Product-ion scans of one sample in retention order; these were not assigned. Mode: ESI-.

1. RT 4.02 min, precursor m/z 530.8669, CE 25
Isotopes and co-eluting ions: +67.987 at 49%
dominant (>25%): 107.1379, 350.9382, 119.8373, 324.3503, 259.1231

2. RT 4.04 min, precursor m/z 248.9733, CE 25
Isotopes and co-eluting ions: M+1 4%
dominant (>25%): 248.9732
minor (<5%): 112.9844

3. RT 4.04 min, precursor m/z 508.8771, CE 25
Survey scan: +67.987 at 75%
dominant (>25%): 304.9152, 174.9554
intermediate (5-25%): 498.4153, 133.1456, 211.1341

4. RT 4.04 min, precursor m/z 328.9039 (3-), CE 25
dominant (>25%): 146.9224, 192.9288, 90.9316, 192.3218
intermediate (5-25%): 79.9283, 97.4774, 168.2397, 831.7749, 102.2418, 271.7804, 401.1568, 96.3473, 260.8899, 85.2586, 299.5633, 79.6826, 221.7583, 106.8563, 211.4456, 77.6991, 101.3528, 95.4683

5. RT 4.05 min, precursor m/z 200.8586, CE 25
dominant (>25%): 200.8591
intermediate (5-25%): 99.9239, 139.1118, 157.0865, 183.1020, 115.9194, 75.0067, 102.9010, 97.0284, 118.0028

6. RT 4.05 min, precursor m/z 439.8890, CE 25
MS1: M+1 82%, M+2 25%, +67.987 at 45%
dominant (>25%): 97.4775, 235.9266, 195.7732, 119.7019

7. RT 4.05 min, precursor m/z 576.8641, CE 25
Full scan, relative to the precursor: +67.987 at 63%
dominant (>25%): 304.9128, 174.9540, 82.2159, 103.6411, 97.4770, 103.7701, 176.3232, 83.7410, 139.7894

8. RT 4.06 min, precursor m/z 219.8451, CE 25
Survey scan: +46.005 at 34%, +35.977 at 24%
dominant (>25%): 219.8451
intermediate (5-25%): 129.8666

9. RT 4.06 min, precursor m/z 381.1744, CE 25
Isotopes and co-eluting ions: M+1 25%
dominant (>25%): 381.1741, 116.9274
intermediate (5-25%): 99.9245, 115.9195
minor (<5%): 337.1826, 100.9318, 369.1755, 351.1642, 117.9354, 215.0019, 175.8343, 78.0542, 129.0543

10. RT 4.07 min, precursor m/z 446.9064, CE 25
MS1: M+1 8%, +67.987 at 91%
dominant (>25%): 174.9553, 242.9436
intermediate (5-25%): 97.4780, 161.2404, 210.5016

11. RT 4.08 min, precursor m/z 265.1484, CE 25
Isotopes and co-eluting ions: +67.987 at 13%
dominant (>25%): 265.1478, 97.4779
intermediate (5-25%): 96.9584, 106.6739, 257.6996, 238.4343, 87.3255, 76.0084

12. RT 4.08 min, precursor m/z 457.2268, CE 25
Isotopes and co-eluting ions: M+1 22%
dominant (>25%): 115.9195, 100.9318
intermediate (5-25%): 172.9549, 457.2238, 283.2640, 174.9555, 285.0233

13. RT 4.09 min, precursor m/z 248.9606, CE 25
dominant (>25%): 112.9844

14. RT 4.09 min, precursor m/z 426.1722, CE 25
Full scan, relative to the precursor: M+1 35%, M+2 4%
dominant (>25%): 99.9245, 381.1735, 115.9199
intermediate (5-25%): 144.9225, 237.1019, 251.8701, 100.9321, 208.1290

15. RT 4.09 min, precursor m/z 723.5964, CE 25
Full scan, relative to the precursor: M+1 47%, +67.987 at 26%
dominant (>25%): 283.2644, 723.5958
minor (<5%): 284.2685

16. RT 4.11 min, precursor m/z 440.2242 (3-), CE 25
dominant (>25%): 440.2239
intermediate (5-25%): 155.9514, 235.9261, 97.4762, 1205.1776, 99.9238, 327.6254, 154.7676, 110.4479, 282.5980, 90.3655

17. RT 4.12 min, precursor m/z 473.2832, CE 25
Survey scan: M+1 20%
dominant (>25%): 473.2818
minor (<5%): 116.9272, 315.9821, 87.0037, 113.9915

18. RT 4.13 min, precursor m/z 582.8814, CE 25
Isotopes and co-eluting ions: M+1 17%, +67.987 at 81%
dominant (>25%): 242.9430, 174.9556, 310.9334, 116.8383, 165.0169, 306.7934, 137.1086, 279.0749

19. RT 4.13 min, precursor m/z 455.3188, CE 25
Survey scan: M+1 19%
dominant (>25%): 283.2645, 455.3192
intermediate (5-25%): 113.9248, 94.8958, 274.9272, 201.7922

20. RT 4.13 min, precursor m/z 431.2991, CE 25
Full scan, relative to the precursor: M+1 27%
dominant (>25%): 158.9769, 97.4773, 84.1165, 213.2092, 272.5037, 91.7033, 128.4598

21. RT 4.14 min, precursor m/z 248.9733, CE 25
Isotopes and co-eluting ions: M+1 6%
dominant (>25%): 248.9732
minor (<5%): 112.9843

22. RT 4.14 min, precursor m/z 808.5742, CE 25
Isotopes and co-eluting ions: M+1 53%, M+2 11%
dominant (>25%): 283.2640, 723.5925, 808.5710
intermediate (5-25%): 655.5198, 412.0055, 395.1354, 400.3551, 116.0337

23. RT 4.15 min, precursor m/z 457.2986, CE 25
dominant (>25%): 115.9196, 100.9323
intermediate (5-25%): 172.9539, 283.2647, 99.9240, 116.9273, 174.9554, 425.1418
minor (<5%): 229.9156

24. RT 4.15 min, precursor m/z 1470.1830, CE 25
dominant (>25%): 283.2643, 723.5940
intermediate (5-25%): 284.2688, 1151.3138
minor (<5%): 1154.3672, 325.9279, 388.0135

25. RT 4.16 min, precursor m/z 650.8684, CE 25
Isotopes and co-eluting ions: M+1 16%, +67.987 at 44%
dominant (>25%): 242.9427, 174.9554, 310.9322
intermediate (5-25%): 172.1339, 376.9503, 182.1291, 145.8788, 176.2104, 157.9581, 92.0130

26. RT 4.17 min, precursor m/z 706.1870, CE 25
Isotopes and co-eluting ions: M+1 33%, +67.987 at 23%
dominant (>25%): 502.2216, 112.9842, 190.9645, 229.2864, 198.8347

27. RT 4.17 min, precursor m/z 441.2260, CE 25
dominant (>25%): 174.9554, 441.2260, 304.9142, 283.2650
intermediate (5-25%): 211.2501, 230.2203, 187.8800, 174.1515

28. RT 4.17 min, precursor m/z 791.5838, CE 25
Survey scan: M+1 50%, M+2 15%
dominant (>25%): 283.2646, 723.5961
intermediate (5-25%): 283.2349, 283.2956
minor (<5%): 261.2775, 375.0207, 451.7222

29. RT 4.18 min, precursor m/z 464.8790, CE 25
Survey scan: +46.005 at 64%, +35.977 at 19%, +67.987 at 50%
dominant (>25%): 97.4761, 146.9220, 192.9282, 298.5246, 101.7967, 130.1372

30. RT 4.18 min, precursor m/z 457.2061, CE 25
dominant (>25%): 115.9195
intermediate (5-25%): 100.9323, 99.9240, 116.9272, 172.9542, 283.2648, 174.9557
minor (<5%): 218.8566, 167.0309, 349.7010, 402.3307

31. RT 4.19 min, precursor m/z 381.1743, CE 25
dominant (>25%): 381.1743, 116.9273
intermediate (5-25%): 99.9241, 115.9192
minor (<5%): 244.8969, 361.2520, 117.8341

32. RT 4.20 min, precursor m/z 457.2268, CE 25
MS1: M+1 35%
dominant (>25%): 115.9195
intermediate (5-25%): 100.9323, 116.9273, 172.9547, 99.9245, 174.9555, 283.2654, 181.2185, 275.2933

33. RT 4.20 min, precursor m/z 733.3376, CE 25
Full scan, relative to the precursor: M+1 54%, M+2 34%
dominant (>25%): 393.4193, 175.0351, 193.1324, 229.8095, 216.0603, 262.1147

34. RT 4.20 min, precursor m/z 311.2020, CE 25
dominant (>25%): 174.9554, 311.1997
intermediate (5-25%): 146.9599, 149.0963, 215.2752
minor (<5%): 277.9770

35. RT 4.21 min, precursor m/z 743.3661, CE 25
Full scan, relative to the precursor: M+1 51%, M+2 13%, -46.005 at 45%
dominant (>25%): 159.0837
intermediate (5-25%): 726.4735, 684.6015, 521.7374, 375.9090

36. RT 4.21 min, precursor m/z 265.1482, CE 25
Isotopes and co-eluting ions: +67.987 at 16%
dominant (>25%): 265.1477
intermediate (5-25%): 97.4773, 96.9586, 83.3465

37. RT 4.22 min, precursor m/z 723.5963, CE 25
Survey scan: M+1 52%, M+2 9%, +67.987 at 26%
dominant (>25%): 283.2643, 723.5966
minor (<5%): 284.2689, 659.0922, 104.0347

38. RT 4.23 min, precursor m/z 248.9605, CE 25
dominant (>25%): 112.9843

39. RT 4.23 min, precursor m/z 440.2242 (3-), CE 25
dominant (>25%): 440.2227
intermediate (5-25%): 235.9258, 97.4765, 155.9511, 215.4413, 1145.9633, 172.8677, 132.4670, 207.9890, 97.3309, 216.0416, 96.4803

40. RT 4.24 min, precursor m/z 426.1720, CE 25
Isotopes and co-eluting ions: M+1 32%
dominant (>25%): 97.4782, 99.9242, 129.7231, 81.3760, 241.9335, 246.6289, 196.9684

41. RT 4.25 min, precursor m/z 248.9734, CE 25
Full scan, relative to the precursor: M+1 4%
dominant (>25%): 248.9732
minor (<5%): 112.9844

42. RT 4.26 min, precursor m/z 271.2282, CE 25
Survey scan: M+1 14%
dominant (>25%): 271.2279
intermediate (5-25%): 130.8908, 244.0706

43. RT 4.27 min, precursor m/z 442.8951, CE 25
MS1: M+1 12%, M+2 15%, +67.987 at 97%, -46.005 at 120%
dominant (>25%): 102.9555, 97.4807, 213.8042, 95.1320, 83.1937

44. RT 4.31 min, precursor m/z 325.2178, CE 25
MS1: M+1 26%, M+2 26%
dominant (>25%): 325.2173
intermediate (5-25%): 97.4799, 279.8589, 113.5332, 305.5125, 264.6862, 279.4550, 104.3061, 172.4618, 138.6412

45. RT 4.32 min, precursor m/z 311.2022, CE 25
dominant (>25%): 174.9553, 311.1985
intermediate (5-25%): 146.9597, 149.0967, 253.0378, 159.0372

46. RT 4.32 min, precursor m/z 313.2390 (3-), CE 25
dominant (>25%): 313.2388, 75.0067, 176.9096, 806.3601, 75.0105, 255.2328, 925.8433, 790.9743, 531.5460, 149.0967, 701.7674, 97.4803, 151.7800, 104.3126, 79.1142
intermediate (5-25%): 102.9555

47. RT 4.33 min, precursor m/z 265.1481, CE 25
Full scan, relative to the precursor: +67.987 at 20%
dominant (>25%): 265.1484
intermediate (5-25%): 93.3975, 152.9033, 180.9191, 220.6841, 195.2934

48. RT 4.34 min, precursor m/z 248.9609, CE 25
dominant (>25%): 112.9843

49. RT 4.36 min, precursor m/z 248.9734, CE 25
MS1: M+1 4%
dominant (>25%): 248.9732
minor (<5%): 112.9844

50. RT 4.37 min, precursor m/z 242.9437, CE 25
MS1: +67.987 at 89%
dominant (>25%): 174.9555, 146.9601
intermediate (5-25%): 225.1495
minor (<5%): 194.8555

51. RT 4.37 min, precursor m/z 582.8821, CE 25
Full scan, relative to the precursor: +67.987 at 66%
dominant (>25%): 97.4767, 174.9544, 242.9448, 97.4819, 560.1282, 100.8218

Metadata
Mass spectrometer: Thermo Q Exactive Orbitrap
Run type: pooled QC
Method: negative ion mode
Sample: chromatography: Reversed phase; ACQUITY UPLC CSH C18 (150 x 2.1mm,1.7um); sample source: Renal cancer cells (RCC4) Factor Value[Ion
Study: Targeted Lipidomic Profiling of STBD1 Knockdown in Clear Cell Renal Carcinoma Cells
